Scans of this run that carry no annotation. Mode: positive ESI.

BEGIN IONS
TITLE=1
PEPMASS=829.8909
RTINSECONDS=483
829.8924 999
255.3218 86
227.2802 77
228.2827 30
825.9399 28
826.9395 22
601.5997 10
629.6478 5
END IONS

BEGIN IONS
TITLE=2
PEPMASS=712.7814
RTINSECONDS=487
414.4334 999
415.4373 340
339.3787 184
215.2502 87
321.3602 69
131.1277 68
159.1668 66
147.1634 65
201.2311 57
225.2360 56
158.1342 49
119.1249 48
213.2314 46
211.2142 45
133.1450 44
76.0640 43
163.1653 42
297.3504 39
227.2713 38
109.1387 38
229.2727 36
173.1917 35
END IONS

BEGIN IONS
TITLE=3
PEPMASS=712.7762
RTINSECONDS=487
414.4315 999
415.4317 192
339.3722 124
215.2482 62
321.3606 61
211.2131 53
161.1844 46
227.2707 46
416.4318 45
187.2073 45
163.2011 40
340.3770 40
201.2256 37
213.2298 33
225.2359 32
283.3527 32
119.1262 32
135.1591 32
229.2321 31
159.1648 31
203.2106 31
149.1789 30
END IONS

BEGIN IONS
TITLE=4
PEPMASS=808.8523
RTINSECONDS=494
227.2585 999
255.2968 974
808.8582 738
311.3737 499
171.1809 453
256.2997 163
199.2202 162
228.2632 151
312.3785 119
283.3347 104
309.3626 40
257.3003 33
172.1866 31
END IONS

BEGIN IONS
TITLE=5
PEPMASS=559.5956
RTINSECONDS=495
227.2565 999
283.3332 181
171.1800 113
228.2594 113
199.2178 99
255.2939 76
284.3363 35
END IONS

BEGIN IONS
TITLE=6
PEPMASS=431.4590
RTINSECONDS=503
431.4597 999
99.0090 724
167.1137 584
165.1316 431
151.1133 363
429.4793 335
165.0934 143
161.0985 116
149.1315 95
81.0892 90
175.1189 90
193.1349 90
195.1578 77
413.4367 75
177.1347 74
163.1528 74
189.1412 70
137.0953 67
190.1429 66
191.1467 66
83.1065 64
203.1626 61
END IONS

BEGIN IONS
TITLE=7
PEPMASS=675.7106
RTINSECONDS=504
255.2961 999
227.2576 990
256.2990 169
228.2610 141
END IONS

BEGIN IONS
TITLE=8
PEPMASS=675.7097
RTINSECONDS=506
227.2571 999
255.2956 996
256.2989 157
228.2606 148
199.2183 55
283.3340 45
END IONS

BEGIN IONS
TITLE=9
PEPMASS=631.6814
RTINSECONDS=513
255.2990 999
227.2605 970
256.3028 155
228.2637 139
283.3381 42
199.2213 32
END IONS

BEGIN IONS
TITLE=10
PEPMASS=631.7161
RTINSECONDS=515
227.2726 999
255.3131 925
256.3168 139
228.2755 136
199.2321 112
283.3548 97
284.3573 33
END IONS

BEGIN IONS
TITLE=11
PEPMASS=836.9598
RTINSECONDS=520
227.2772 999
836.9649 813
255.3183 604
228.2813 149
256.3218 105
309.3837 91
199.2366 84
834.9477 37
END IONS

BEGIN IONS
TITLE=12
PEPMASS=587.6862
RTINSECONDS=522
227.2768 999
255.3174 862
256.3214 169
228.2818 123
199.2356 51
END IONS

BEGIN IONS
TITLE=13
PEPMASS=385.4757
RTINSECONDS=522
385.4758 999
109.1017 347
97.0977 310
123.1213 49
83.0776 37
109.1389 37
79.0811 37
95.1176 35
81.0972 31
110.1053 28
145.1496 21
147.1670 20
97.1338 20
107.1207 20
123.1573 18
124.1270 18
163.1654 18
241.2778 17
121.1432 17
98.1027 17
159.1706 16
255.2923 15
END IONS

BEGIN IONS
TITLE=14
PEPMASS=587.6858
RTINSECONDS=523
255.3171 999
227.2763 937
256.3215 134
228.2812 117
199.2363 95
END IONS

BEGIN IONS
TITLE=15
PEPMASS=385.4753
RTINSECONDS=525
385.4750 999
109.1015 268
97.0974 248
123.1221 34
83.0777 21
95.1179 20
110.1055 19
81.0969 17
98.1015 15
177.1861 12
109.1371 11
173.1886 10
159.1698 10
83.1132 10
123.1578 10
107.1220 9
241.2733 8
163.1655 8
149.1828 8
END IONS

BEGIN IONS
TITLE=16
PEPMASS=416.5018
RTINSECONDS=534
151.1239 999
416.5013 936
191.1708 128
150.1169 87
177.1483 85
152.1293 75
205.1885 56
323.3712 45
189.1887 36
123.1222 35
341.4033 34
135.1580 33
95.1170 32
76.0655 31
163.1278 31
END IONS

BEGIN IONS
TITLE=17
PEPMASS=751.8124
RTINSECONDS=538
751.8126 999
227.2741 67
283.3549 32
748.8779 27
228.2765 21
309.3795 18
749.8759 18
255.3118 17
284.3564 8
81.0981 8
747.7788 7
256.3210 7
748.7643 6
469.4703 5
83.1123 5
175.1868 5
199.2347 5
END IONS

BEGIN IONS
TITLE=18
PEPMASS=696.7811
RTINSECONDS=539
416.4503 999
417.4522 317
341.3965 160
323.3764 120
342.4013 67
76.0644 63
135.1600 52
149.1812 48
175.2056 44
215.2458 43
147.1642 42
158.1322 41
324.3794 39
159.1679 39
241.2729 38
163.2007 35
187.2081 35
161.1856 33
213.2336 32
418.4572 32
END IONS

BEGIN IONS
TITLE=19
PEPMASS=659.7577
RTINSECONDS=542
227.2733 999
283.3533 993
255.3132 674
228.2763 148
256.3176 105
199.2321 33
END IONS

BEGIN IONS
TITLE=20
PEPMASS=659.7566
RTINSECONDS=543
227.2731 999
283.3530 881
255.3134 584
284.3572 199
228.2774 145
256.3188 113
199.2304 47
END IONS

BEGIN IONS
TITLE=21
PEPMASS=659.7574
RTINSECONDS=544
283.3535 999
227.2729 991
255.3132 482
199.2320 175
228.2763 161
256.3164 76
357.3971 43
END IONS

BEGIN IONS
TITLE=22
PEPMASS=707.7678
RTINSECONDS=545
707.7695 999
227.2730 28
704.8196 20
255.3125 18
310.3823 16
705.8276 16
95.1168 12
199.2298 11
284.3551 10
256.3175 10
309.3741 7
328.3987 7
109.1350 6
704.7592 6
705.7089 6
228.2720 5
END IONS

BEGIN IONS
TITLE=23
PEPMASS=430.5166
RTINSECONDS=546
165.1430 999
430.5165 880
164.1360 195
137.1386 148
177.1456 122
163.1629 115
205.1869 109
122.1125 90
166.1455 87
136.1324 87
149.1431 81
121.1031 79
95.1162 50
109.1419 50
119.1232 47
219.2104 47
191.1666 45
247.2490 45
233.2259 41
137.1040 40
97.1318 38
175.1679 34
END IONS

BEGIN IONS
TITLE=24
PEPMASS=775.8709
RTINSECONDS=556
227.2708 999
255.3105 817
283.3509 812
284.3540 152
256.3146 140
228.2747 138
END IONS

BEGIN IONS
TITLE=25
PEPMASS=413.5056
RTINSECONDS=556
413.5053 999
109.0986 274
97.0956 168
123.1181 76
173.1875 57
97.1313 54
95.1156 47
81.0963 45
137.1400 34
135.1649 32
83.0735 31
123.1533 30
241.2626 26
283.3275 26
187.2069 25
119.1215 23
327.3973 23
259.9617 23
343.4113 23
145.1444 22
199.2115 21
98.0891 21
END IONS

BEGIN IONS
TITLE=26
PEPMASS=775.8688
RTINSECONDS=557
227.2704 999
255.3104 618
283.3502 522
228.2740 160
284.3547 95
256.3145 53
END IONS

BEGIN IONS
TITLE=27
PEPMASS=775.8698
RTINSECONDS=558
227.2697 999
255.3098 472
283.3488 401
228.2743 198
284.3540 80
256.3141 77
END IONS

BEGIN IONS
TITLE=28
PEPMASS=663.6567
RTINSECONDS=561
663.6576 999
607.5773 803
495.4174 480
439.3374 428
551.4985 358
608.5784 348
383.2581 305
327.1781 274
496.4200 135
251.1221 119
440.3403 116
552.5047 73
384.2602 68
609.5834 66
328.1841 40
497.4237 35
147.1605 32
END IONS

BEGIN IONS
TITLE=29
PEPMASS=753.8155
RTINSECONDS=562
753.8160 999
309.3763 10
255.3057 10
311.3876 10
284.3530 9
283.3448 8
751.7192 8
740.2833 7
227.2703 6
171.1934 5
END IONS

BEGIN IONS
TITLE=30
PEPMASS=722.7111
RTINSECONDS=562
663.6546 999
495.4168 843
439.3373 598
327.1778 542
383.2592 440
607.5768 411
664.6558 326
496.4178 321
551.4929 300
251.1258 208
440.3470 179
665.6555 149
552.5013 127
328.1862 109
608.5754 100
719.7056 96
363.2797 92
95.1146 77
384.2613 77
307.3531 71
685.6316 61
686.6416 58
END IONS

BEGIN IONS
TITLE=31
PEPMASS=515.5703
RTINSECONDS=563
143.0590 999
89.0333 216
161.0760 125
329.3161 106
144.0630 90
115.0555 71
145.0538 30
END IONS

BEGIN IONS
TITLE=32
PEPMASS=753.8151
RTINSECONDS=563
753.8156 999
255.3055 25
309.3703 15
227.2689 13
284.3520 10
525.5374 9
471.4730 6
283.3543 6
470.4668 5
749.8690 5
END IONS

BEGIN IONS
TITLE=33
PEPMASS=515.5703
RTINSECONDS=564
143.0596 999
89.0332 224
329.3135 114
161.0752 76
115.0555 69
144.0645 47
105.0314 45
END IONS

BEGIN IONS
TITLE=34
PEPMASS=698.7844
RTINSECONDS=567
416.4382 999
341.3852 204
417.4484 182
323.3720 149
342.3900 123
135.1597 116
149.1796 107
121.1360 89
157.1461 89
159.1673 82
163.1982 79
131.1269 78
161.1809 75
215.2440 71
259.2900 60
418.4529 55
231.2777 54
91.0825 51
241.2377 50
172.1640 47
227.2505 44
107.1153 40
END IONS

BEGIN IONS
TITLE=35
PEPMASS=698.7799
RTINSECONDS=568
416.4407 999
417.4457 342
341.3874 213
201.2241 105
133.1417 87
323.3707 87
123.1191 82
342.3910 79
213.2269 68
76.0623 67
158.1265 66
177.1819 65
135.1574 54
159.1624 49
418.4495 49
145.1458 48
123.1531 47
215.2469 47
143.1229 44
81.0954 43
189.2237 42
95.1143 40
END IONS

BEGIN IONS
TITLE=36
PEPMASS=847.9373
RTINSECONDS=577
283.3465 999
284.3492 174
255.3065 103
311.3853 80
END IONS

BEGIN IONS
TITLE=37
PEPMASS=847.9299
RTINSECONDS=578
283.3465 999
284.3495 220
255.3048 123
311.3872 85
END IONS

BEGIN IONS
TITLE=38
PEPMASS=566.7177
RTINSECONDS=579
548.7024 999
530.6876 246
549.7048 198
531.7008 121
428.4243 110
79.0807 108
284.3521 104
149.1791 87
83.1097 77
518.6686 75
82.0868 71
109.1327 71
107.1182 65
251.3055 60
234.2852 58
115.0903 54
264.0157 52
471.6924 48
520.6888 48
201.1792 42
550.7066 42
95.0767 40
END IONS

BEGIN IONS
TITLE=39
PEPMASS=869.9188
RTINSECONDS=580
869.9207 999
283.3489 57
593.4459 43
284.3456 32
592.4431 25
865.9692 18
866.9661 17
283.3114 16
309.3720 15
613.5994 15
255.3059 14
534.4269 14
867.9489 14
310.3618 13
519.4067 13
434.3915 12
461.3834 12
867.9913 11
312.3476 11
533.4207 10
199.2246 9
311.3847 9
END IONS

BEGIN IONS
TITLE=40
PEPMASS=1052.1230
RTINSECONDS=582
283.3457 999
311.3846 946
312.3886 225
284.3476 202
END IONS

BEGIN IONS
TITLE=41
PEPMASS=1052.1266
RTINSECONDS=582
283.3448 999
311.3846 837
312.3892 201
284.3483 189
415.4586 31
END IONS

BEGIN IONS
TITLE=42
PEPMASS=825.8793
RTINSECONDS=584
825.8800 999
283.3420 30
309.3649 26
284.3524 25
821.9314 15
823.8809 14
822.9551 8
237.2930 6
822.9149 6
121.1383 5
569.5562 5
END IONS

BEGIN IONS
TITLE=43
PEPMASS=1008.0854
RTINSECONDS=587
311.3824 999
283.3432 973
312.3874 195
284.3466 173
313.3883 44
END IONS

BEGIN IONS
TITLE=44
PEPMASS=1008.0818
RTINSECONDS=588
283.3431 999
311.3821 909
312.3857 196
284.3447 161
415.4596 30
END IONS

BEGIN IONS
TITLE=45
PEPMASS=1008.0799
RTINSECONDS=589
311.3826 999
283.3433 961
312.3867 181
284.3479 168
327.3812 32
END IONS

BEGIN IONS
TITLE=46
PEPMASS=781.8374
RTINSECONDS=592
781.8345 999
779.8145 14
283.3365 12
521.6675 12
778.6784 11
310.3470 10
311.3764 10
309.3663 10
732.9307 9
775.6512 9
284.3508 8
779.6086 8
145.1434 8
501.5019 8
317.3417 7
668.9003 7
778.3866 7
256.3012 6
620.7336 6
774.5888 6
777.8825 6
779.2164 5
END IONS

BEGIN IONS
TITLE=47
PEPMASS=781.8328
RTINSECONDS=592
781.8358 999
283.3477 41
309.3660 30
284.3511 13
436.5364 13
285.3533 11
525.5249 10
499.5016 9
256.3155 9
149.1747 8
766.8094 8
223.1889 7
543.5419 6
390.4117 6
END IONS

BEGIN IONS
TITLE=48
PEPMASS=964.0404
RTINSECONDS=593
283.3415 999
311.3810 997
312.3835 224
284.3453 202
END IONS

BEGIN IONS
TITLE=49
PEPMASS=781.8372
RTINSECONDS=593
781.8337 999
283.3437 57
309.3586 27
284.3472 26
312.3853 19
310.3784 19
232.2056 17
256.2956 17
527.5333 17
429.2070 16
221.1833 15
779.8711 14
392.7714 13
184.1222 12
238.8852 12
526.5138 12
768.6788 12
778.5617 12
680.8612 11
697.6840 11
772.0394 11
777.6221 11
END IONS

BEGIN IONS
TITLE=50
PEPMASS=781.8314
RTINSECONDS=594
781.8324 999
283.3381 32
779.0620 30
779.1693 25
228.2198 22
175.1788 21
184.1301 21
312.3833 21
309.3571 20
525.5237 19
284.3512 18
770.9688 17
777.8995 17
231.0090 15
267.1227 13
137.0974 13
779.8387 11
760.7739 10
END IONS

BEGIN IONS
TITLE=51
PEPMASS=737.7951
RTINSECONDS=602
737.7966 999
283.3431 43
309.3649 35
284.3427 34
310.3705 24
735.6972 18
481.4923 11
311.3851 11
312.3871 9
445.8427 9
735.5747 9
227.2769 9
154.1349 8
127.1131 8
163.1949 7
735.6472 7
223.2194 7
453.3596 7
135.1499 6
530.9068 6
689.6304 6
81.0931 6
END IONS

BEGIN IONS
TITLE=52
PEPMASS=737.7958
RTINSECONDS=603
737.7947 999
283.3385 41
309.3678 16
284.3447 13
83.1093 12
735.8555 10
735.6969 10
309.3354 9
177.2074 8
77.0787 7
337.3968 7
95.1106 6
735.5659 6
617.5078 6
154.1605 6
569.2857 6
258.2822 6
262.3304 6
378.2927 6
152.8925 5
364.0782 5
551.5151 5
END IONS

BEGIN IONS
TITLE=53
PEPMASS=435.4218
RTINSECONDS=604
98.9977 999
117.0090 310
297.2441 135
140.1469 122
433.3621 112
290.2129 109
125.1140 106
216.1777 106
239.1857 70
433.4447 67
433.2738 58
433.0822 38
END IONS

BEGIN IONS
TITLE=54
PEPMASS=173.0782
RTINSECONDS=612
173.0783 999
149.9625 260
84.0830 153
109.0653 98
132.0024 90
140.9420 63
END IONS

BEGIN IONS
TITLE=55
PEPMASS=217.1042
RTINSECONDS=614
217.1049 999
99.0486 105
141.0675 100
192.9156 79
87.0458 70
169.9498 68
175.1101 65
210.9281 61
114.9540 47
END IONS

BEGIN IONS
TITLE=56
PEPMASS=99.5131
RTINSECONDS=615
97.0104 999
88.0060 267
96.0100 114
75.9489 103
98.0121 100
END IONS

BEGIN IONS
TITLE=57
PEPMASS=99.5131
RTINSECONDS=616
97.0107 999
88.0058 164
98.0098 114
96.0103 113
87.0061 102
78.9994 39
92.9490 38
END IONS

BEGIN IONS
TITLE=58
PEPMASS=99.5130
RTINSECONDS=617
97.0097 999
96.0089 825
87.0037 713
98.0110 177
97.1222 166
77.9995 138
85.0269 123
90.9467 104
89.8897 90
80.9724 67
96.0763 39
END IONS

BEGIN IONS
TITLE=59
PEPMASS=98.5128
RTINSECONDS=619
96.0101 999
87.0053 931
97.0089 472
86.0076 316
88.0072 133
90.9492 78
88.0228 70
95.0084 68
END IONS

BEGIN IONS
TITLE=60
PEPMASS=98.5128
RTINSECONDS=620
87.0058 999
96.0092 487
97.0097 328
88.0263 273
88.0053 101
95.0089 95
88.9536 86
78.0007 83
END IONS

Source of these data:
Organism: Homo sapiens
Instrument: maXis
Material: feces (swab extract)
Extract: 90% ethanol-water
Study: AMG Veg 500 09222016
Keywords: fecal, American Gut, plant eaters
